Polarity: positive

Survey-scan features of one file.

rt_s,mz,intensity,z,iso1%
914,112.016,4.4e2,-,-
914,112.519,9.7e1,1,12
914,140.997,7.7e1,-,-
914,223.990,5.9e1,-,-
915,186.984,5.6e1,-,-
915,101.509,4.2e1,-,-
915,111.522,1.5e2,-,-
916,284.914,5.1e1,-,-
919,182.967,7.6e1,-,-
920,165.992,4.7e1,-,-
921,142.991,3.8e1,-,-
922,223.991,5.5e1,-,-
923,141.987,7.7e1,-,-
924,184.987,1.1e2,-,-
924,243.890,9.5e1,-,-
924,165.994,3.9e1,-,-
926,552.544,3.8e1,-,-
928,144.984,5.8e1,-,-
929,284.916,5.1e1,-,-
930,243.888,8.7e1,-,-
933,186.980,5.5e1,-,-
935,245.885,4.3e1,-,-
935,538.541,4.1e1,-,-
935,145.959,3.8e1,-,-
935,552.551,3.8e1,-,-
936,182.965,6.6e1,-,-
938,578.568,4.3e1,-,-
939,184.987,8.1e1,-,-
939,339.348,5.0e1,-,-
940,580.585,4.2e1,-,-
941,338.345,1.6e2,-,-
941,406.329,7.6e1,-,-
941,140.996,5.6e1,-,-
941,564.553,4.3e1,1,57
941,100.014,4.2e1,-,-
942,566.563,3.9e1,-,-
942,141.984,7.9e1,-,-
942,284.910,4.2e1,-,-
943,538.536,3.8e1,-,-
945,550.531,3.9e1,-,-
946,564.551,4.5e1,-,-
946,618.600,4.1e1,-,-
947,143.962,7.6e1,-,-
947,141.988,4.9e1,-,-
947,552.547,4.6e1,1,53
948,338.342,7.2e1,-,-
948,243.889,6.5e1,-,-
949,606.600,4.5e1,-,-
950,144.984,6.1e1,-,-
950,578.566,4.8e1,-,-
950,592.576,3.8e1,-,-
952,552.555,4.6e1,-,-
952,184.989,7.7e1,-,-
952,604.588,3.9e1,-,-
953,338.348,6.7e1,-,-
954,580.583,5.1e1,-,-
954,182.964,5.5e1,-,-
954,112.518,4.2e1,-,-
955,243.884,5.5e1,-,-
956,538.540,4.5e1,-,-
957,139.991,7.9e1,-,-
957,284.296,1.1e2,-,-
958,620.618,4.0e1,-,-
958,604.587,3.8e1,-,-
959,184.989,6.4e1,-,-
959,594.592,4.2e1,-,-
960,182.971,4.7e1,-,-
960,592.583,4.5e1,-,-
960,634.625,4.2e1,-,-
961,310.311,5.2e2,1,25
961,141.987,3.9e1,-,-
961,568.581,3.8e1,-,-
962,576.544,4.1e1,-,-
962,622.624,3.8e1,-,-
963,140.994,3.8e1,-,-
963,338.347,6.4e1,-,-
965,606.590,4.0e1,-,-
965,578.566,4.5e1,-,-
965,618.591,3.9e1,-,-
968,338.341,6.2e1,-,-
970,337.338,4.6e1,-,-
970,604.586,4.1e1,-,-
970,336.329,1.4e2,1,30
970,590.567,3.9e1,-,-
971,594.590,4.8e1,1,48
973,139.990,5.6e1,-,-
976,606.598,4.2e1,-,-
977,568.581,4.4e1,-,-
981,594.598,4.4e1,-,-
981,338.339,5.3e1,-,-
982,592.572,3.8e1,-,-
982,636.638,3.8e1,-,-
983,338.344,5.4e1,-,-
984,146.984,3.8e1,-,-
984,144.985,8.1e1,-,-
984,625.206,4.7e1,-,-
984,638.223,4.1e1,-,-
985,624.203,6.5e1,-,-
987,610.188,1.8e2,1,60
989,606.594,4.3e1,-,-
989,594.594,4.1e1,-,-
992,338.338,4.4e1,-,-
992,146.982,4.1e1,-,-
993,146.986,3.8e1,-,-
994,566.565,3.8e1,-,-
996,101.072,1.3e2,-,-
997,102.128,4.3e1,-,-
999,413.268,7.9e2,1,28
999,391.287,4.8e2,1,32
999,803.548,1.7e2,1,53
1000,149.024,1.3e2,-,-
1000,279.162,5.2e1,-,-
1001,393.301,2.4e2,1,24
1001,371.322,4.8e1,-,-
1008,537.171,1.0e2,-,-
1008,538.165,7.9e1,1,52
1008,541.129,5.3e1,-,-
1010,592.583,4.1e1,1,60
1012,594.601,4.1e1,1,43
1019,406.328,9.3e1,-,-
1019,322.325,5.3e1,-,-
1019,338.316,2.5e3,-,-
1019,339.340,1.5e3,-,-
1019,675.678,4.9e2,1,47
1019,250.179,3.1e2,1,19
1019,338.786,2.1e2,-,-
1019,340.357,1.9e2,-,-
1019,228.200,1.7e2,-,-
1019,338.868,1.5e2,-,-
1019,284.188,5.6e1,-,-
1019,226.183,4.4e1,-,-
1020,228.198,1.6e2,1,16
1020,266.178,1.3e2,-,-
1020,312.331,1.2e2,-,-
1021,413.273,5.5e1,-,-
1022,102.128,5.9e1,-,-
1023,608.615,4.6e1,-,-
1024,632.614,3.8e1,-,-
1026,694.498,9.9e1,1,56
1026,750.522,2.5e2,1,52
1026,685.439,2.5e2,1,47
1026,580.579,5.4e1,-,-
1027,764.536,2.3e2,1,38
1027,763.524,2.0e2,-,-
1027,708.515,1.8e2,1,47
1027,663.461,1.4e2,1,44
1027,709.512,8.2e1,-,-
1027,622.630,4.3e1,-,-
1029,146.983,4.6e1,-,-
1029,273.169,4.6e1,-,-
1030,604.581,4.1e1,-,-
1030,636.642,3.8e1,-,-
1030,610.624,3.9e1,-,-
1031,182.192,4.0e1,-,-
1031,564.550,4.2e1,-,-
1032,576.553,3.9e1,-,-
1032,596.612,4.6e1,-,-
1033,606.595,4.8e1,-,-
1033,618.595,4.2e1,-,-
1034,608.611,5.8e1,-,-
1034,578.558,4.3e1,-,-
1035,632.611,4.1e1,-,-
1036,634.625,5.0e1,-,-
1037,594.593,5.8e1,-,-
1037,552.551,4.5e1,-,-
1037,550.530,3.8e1,-,-
1038,592.578,4.8e1,-,-
1039,636.634,4.4e1,-,-
1039,566.565,4.7e1,-,-
1039,618.594,4.5e1,-,-
1039,606.589,4.1e1,-,-
1041,338.346,9.5e1,-,-
1041,604.573,4.1e1,-,-
1042,590.569,4.2e1,-,-
1043,578.563,4.7e1,-,-
1044,620.609,4.5e1,-,-
1044,662.661,3.8e1,1,46
1045,636.649,4.4e1,-,-
1046,606.597,5.0e1,-,-
1046,592.579,4.9e1,-,-
1046,634.637,3.9e1,-,-
1047,622.629,4.8e1,-,-
1047,580.589,4.7e1,-,-
1047,624.628,4.5e1,-,-
1049,636.642,4.0e1,-,-
1050,606.595,5.3e1,-,-
1050,338.349,6.5e1,-,-
1051,552.554,4.5e1,-,-
1052,568.581,4.1e1,-,-
1052,564.546,4.1e1,-,-
1054,608.616,4.6e1,-,-
1054,594.601,4.1e1,-,-
1054,273.170,3.9e1,-,-
1055,102.129,6.7e1,-,-
1055,171.187,6.2e1,-,-
1057,430.916,8.6e1,-,-
1057,362.926,5.8e1,-,-
1057,620.603,4.7e1,-,-
1058,226.954,1.6e2,-,-
1058,566.895,4.3e1,-,-
1058,498.911,5.0e1,-,-
1059,158.967,8.9e1,-,-
1059,265.967,5.9e1,-,-
1060,648.649,3.8e1,-,-
1061,552.550,4.0e1,-,-
1062,265.966,5.9e1,-,-
1062,606.597,5.3e1,-,-
1062,554.558,4.1e1,-,-
1063,596.602,4.2e1,-,-
1064,578.560,4.7e1,-,-
1064,618.580,4.4e1,-,-
1065,620.612,4.2e1,-,-
1065,648.647,4.2e1,-,-
1065,590.561,4.1e1,-,-
1066,338.350,4.7e1,-,-
1067,144.982,4.2e2,-,-
1067,622.626,4.5e1,-,-
1068,146.982,2.5e2,1,6
1068,103.958,1.5e2,-,-
1069,490.818,8.2e2,-,-
1069,486.827,1.9e2,-,-
1069,445.793,8.4e1,-,-
1069,462.828,6.6e1,-,-
1069,149.956,3.1e2,-,-
1069,151.954,2.0e2,-,-
1069,153.954,1.5e2,-,-
1069,115.967,1.1e2,-,-
1069,102.508,7.3e1,-,-
1069,117.962,5.4e1,-,-
1070,303.889,1.3e2,-,-
1070,103.508,4.4e1,-,-
1070,270.891,1.0e2,-,-
1070,154.970,6.7e1,-,-
1070,358.813,5.7e1,-,-
1070,286.895,4.8e1,-,-
1070,272.891,4.4e1,-,-
1071,169.983,6.2e1,-,-
1072,111.984,9.2e1,-,-
1072,282.914,1.1e2,-,-
1073,241.885,4.3e2,1,20
1073,213.890,8.2e1,-,-
1073,174.957,5.5e1,-,-
1073,313.819,4.3e1,-,-
1074,172.960,1.1e2,-,-
1074,131.929,5.3e1,-,-
1074,199.982,4.6e1,-,-
1075,158.962,4.5e2,-,-
1075,420.791,4.3e1,-,-
1075,169.978,6.3e1,-,-
1076,169.982,5.3e1,-,-
1076,110.019,2.0e2,-,-
1076,128.954,1.9e2,-,-
1076,275.894,6.5e1,-,-
1077,154.992,1.8e2,-,-
1077,111.979,1.0e2,-,-
1077,275.890,6.6e1,-,-
1077,453.788,6.5e1,-,-
1077,494.818,4.2e1,-,-
1077,142.967,7.1e1,-,-
1077,112.963,4.8e1,-,-
1078,182.986,2.2e2,-,-
1078,139.972,7.8e1,-,-
1078,143.960,5.0e1,-,-
1078,130.968,2.4e2,1,10
1078,171.995,5.4e1,-,-
1078,304.895,5.2e1,-,-
1080,113.962,6.1e2,-,-
1080,147.971,7.7e1,-,-
1081,141.957,6.5e2,-,-
1081,169.980,4.2e1,-,-
1082,408.792,8.7e1,-,-
1082,159.969,7.8e1,-,-
1083,258.890,1.9e2,-,-
1083,287.893,1.3e2,-,-
1083,363.796,7.7e1,-,-
1083,263.871,4.1e1,-,-
1084,139.966,6.7e1,-,-
1084,112.959,4.5e1,-,-
1086,246.865,1.7e2,-,-
1086,259.890,3.9e1,-,-
1086,114.970,6.5e1,-,-
1092,111.023,3.8e1,-,-
1094,186.958,6.9e1,-,-
1096,182.986,6.7e1,-,-
1103,143.963,3.8e1,-,-
1104,246.870,5.3e1,-,-
1107,142.967,4.5e1,-,-
1113,128.954,5.1e1,-,-
1113,142.963,4.3e1,-,-
1117,186.963,3.9e1,-,-
1117,118.943,4.3e1,-,-
1118,130.968,5.9e1,-,-
1123,143.963,3.8e1,-,-
1124,118.946,4.2e1,-,-
1132,118.945,4.6e1,-,-
1139,145.937,4.3e1,-,-
1140,130.969,4.1e1,-,-
1151,128.953,4.4e1,1,7
1157,145.935,4.3e1,-,-
1167,158.964,7.4e1,-,-
